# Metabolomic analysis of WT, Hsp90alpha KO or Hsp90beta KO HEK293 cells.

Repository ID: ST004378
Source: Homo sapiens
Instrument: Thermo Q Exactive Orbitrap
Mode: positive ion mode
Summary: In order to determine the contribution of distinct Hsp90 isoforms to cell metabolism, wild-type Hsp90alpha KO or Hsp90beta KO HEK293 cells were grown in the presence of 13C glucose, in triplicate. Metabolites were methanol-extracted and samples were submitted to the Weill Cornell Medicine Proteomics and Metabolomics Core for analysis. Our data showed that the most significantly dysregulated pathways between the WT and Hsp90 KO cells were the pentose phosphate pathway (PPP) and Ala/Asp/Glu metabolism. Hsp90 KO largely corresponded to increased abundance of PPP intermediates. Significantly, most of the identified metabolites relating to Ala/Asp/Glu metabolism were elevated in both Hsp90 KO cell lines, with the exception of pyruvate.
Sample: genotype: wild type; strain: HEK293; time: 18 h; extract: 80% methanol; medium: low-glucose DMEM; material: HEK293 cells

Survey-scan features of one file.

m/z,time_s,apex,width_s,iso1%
296.053,428,4.0e4,18,-
174.124,428,3.9e4,12,-
132.128,428,3.7e4,15,-
177.504,428,3.6e4,14,-
342.133,429,1.4e5,9,-
454.219,429,9.1e4,12,-
476.201,429,8.3e4,12,-
406.578,429,6.8e4,12,-
180.077,429,4.9e4,15,-
476.165,429,4.7e4,9,-
395.139,429,4.6e4,7,-
408.102,429,4.3e4,10,-
161.092,429,3.9e4,16,-
274.071,429,3.4e4,15,-
179.102,429,3.1e4,9,-
252.065,429,2.8e4,11,-
147.055,429,2.7e4,9,-
176.029,430,2.4e5,11,-
364.115,430,7.7e4,7,-
124.024,430,6.5e4,63,-
158.081,430,5.8e4,19,-
180.044,430,4.9e4,66,-
333.133,430,4.7e4,10,-
234.024,430,4.6e4,18,-
177.069,430,4.5e4,16,-
367.169,430,4.4e4,7,-
423.200,430,4.1e4,12,-
407.223,430,3.8e4,11,-
416.224,430,3.6e4,6,-
162.076,431,3.4e5,14,-
84.081,431,1.5e5,56,-
230.070,431,4.4e4,15,-
178.134,431,4.2e4,18,-
199.169,431,3.8e4,77,-
176.092,431,3.6e4,10,-
346.161,431,3.3e4,26,-
124.058,431,2.9e4,38,-
148.060,431,2.7e4,19,-
160.108,433,1.3e5,14,-
262.059,433,8.3e4,12,-
221.033,433,4.7e4,11,-
405.128,433,4.5e4,15,-
261.043,433,3.3e4,11,-
374.109,433,3.3e4,7,-
184.003,433,3.2e4,13,-
293.078,434,1.9e5,48,-
164.056,434,5.3e4,13,-
251.068,434,2.6e4,19,-
205.056,435,5.5e4,12,-
190.014,435,5.0e4,13,-
186.038,435,4.5e4,13,-
168.063,435,4.5e4,17,-
236.074,435,4.2e4,15,-
216.058,435,4.1e4,13,-
258.068,435,4.0e4,9,-
211.996,436,1.5e5,13,-
146.081,436,9.1e4,20,-
334.054,436,5.8e4,11,-
175.108,436,5.7e4,19,-
174.112,436,4.6e4,16,-
318.077,436,3.5e4,10,-
288.032,436,3.5e4,9,-
140.107,436,3.0e4,57,-
128.954,438,1.6e5,13,-
277.100,438,1.2e5,43,-
104.992,439,1.5e5,57,-
236.050,439,7.5e4,13,-
262.981,439,6.4e4,13,-
169.097,439,4.9e4,49,-
165.066,439,2.9e4,11,-
138.055,440,1.8e5,25,-
206.027,440,6.2e4,43,-
204.087,440,4.6e4,24,-
374.138,440,4.2e4,11,-
396.120,440,3.0e4,8,-
247.004,440,2.9e4,11,-
196.058,441,7.2e4,13,-
206.055,441,2.8e4,56,-
166.051,443,1.2e5,116,-
133.099,443,7.1e4,5,-
156.065,443,7.1e4,14,-
174.076,443,7.0e4,13,-
325.047,443,3.8e4,10,-
222.112,443,3.6e4,14,-
96.064,443,3.6e4,65,-
179.994,443,3.4e4,16,-
366.073,443,3.2e4,24,-
227.029,443,2.9e4,8,-
159.092,444,3.6e5,15,-
170.117,444,1.5e5,14,-
303.065,444,1.1e5,23,-
208.075,444,8.2e4,71,-
287.087,444,6.0e4,20,-
222.097,444,4.1e4,16,-
260.053,444,3.8e4,24,-
469.115,444,3.1e4,15,-
284.070,444,3.1e4,20,-
329.159,444,2.9e4,71,-
214.064,445,6.3e4,14,-
207.078,445,6.1e4,59,-
447.133,445,5.3e4,12,-
188.061,445,4.2e4,10,-
422.213,445,3.2e4,14,-
218.092,445,2.7e4,11,-
334.159,446,1.5e5,12,-
294.154,446,1.1e5,26,-
266.074,446,8.4e4,10,-
194.085,446,7.9e4,32,-
328.139,446,6.0e4,14,-
282.164,446,5.1e4,20,-
334.038,446,3.9e4,18,-
102.124,446,3.8e4,19,-
409.186,446,3.3e4,9,-
156.138,446,3.0e4,55,-
468.150,446,3.0e4,6,-
146.060,448,2.9e5,15,11
227.079,448,2.6e5,10,16
300.174,448,2.3e5,24,-
243.053,448,1.4e5,11,-
356.141,448,1.1e5,12,-
132.081,448,1.1e5,14,-
420.093,448,6.7e4,14,-
130.065,448,6.2e4,16,-
140.969,448,5.9e4,11,-
206.094,448,5.6e4,16,-
376.117,448,5.5e4,11,-
350.121,448,5.2e4,12,-
134.031,448,5.1e4,15,-
244.092,448,5.1e4,11,-
398.099,448,5.0e4,15,-
133.099,448,4.9e4,6,-
547.150,448,4.7e4,11,-
596.185,448,4.6e4,9,-
150.047,448,4.4e4,11,-
263.146,448,4.1e4,33,-
112.050,448,4.1e4,45,-
475.132,448,3.9e4,15,-
74.023,448,3.8e4,15,-
118.065,448,3.7e4,18,-
160.076,448,3.6e4,12,-
250.099,448,3.6e4,23,-
276.144,448,3.5e4,23,-
269.024,448,3.4e4,24,-
618.166,448,3.3e4,10,-
444.195,448,3.2e4,11,-
452.173,448,3.2e4,9,-
640.148,448,3.0e4,7,-
143.073,448,2.9e4,11,-
244.079,449,2.8e5,19,10
392.094,449,2.5e5,12,17
232.049,449,2.2e5,20,14
144.081,449,1.5e5,15,-
151.055,449,1.3e5,11,-
414.076,449,1.2e5,15,27
170.060,449,1.1e5,12,-
486.107,449,1.1e5,10,27
248.026,449,1.1e5,19,-
541.146,449,1.1e5,9,30
250.051,449,9.7e4,15,-
563.128,449,7.0e4,9,-
525.168,449,6.9e4,10,35
360.126,449,6.6e4,14,-
156.077,449,6.2e4,35,-
316.136,449,5.5e4,15,-
148.043,449,4.6e4,16,-
208.064,449,3.9e4,10,-
269.124,449,3.7e4,10,-
371.192,449,3.6e4,15,-
234.098,449,3.1e4,63,-
240.065,449,3.0e4,16,-
166.107,449,2.7e4,48,-
279.159,449,2.7e4,31,-
151.058,450,3.3e5,12,-
337.056,450,3.3e5,11,12
359.038,450,2.5e5,14,11
289.053,450,2.2e5,18,14
378.082,450,1.3e5,10,-
199.001,450,1.2e5,136,-
321.078,450,1.2e5,11,-
470.130,450,8.3e4,9,48
154.071,450,8.0e4,12,-
508.089,450,5.7e4,11,-
235.080,450,5.2e4,15,-
172.040,450,4.8e4,9,-
164.143,450,4.4e4,56,-
585.109,450,4.4e4,12,-
278.999,450,4.2e4,23,-
188.176,450,4.2e4,57,-
168.065,450,3.4e4,50,-
308.047,450,3.4e4,16,-
103.123,450,3.1e4,56,-
171.138,450,2.7e4,46,-
270.058,451,2.2e5,18,-
322.156,451,1.3e5,15,-
365.055,451,7.9e4,11,-
201.123,451,4.5e4,43,-
530.071,451,4.2e4,11,-
295.057,451,3.4e4,18,-
514.093,451,2.8e4,9,-
213.123,453,1.4e5,69,-
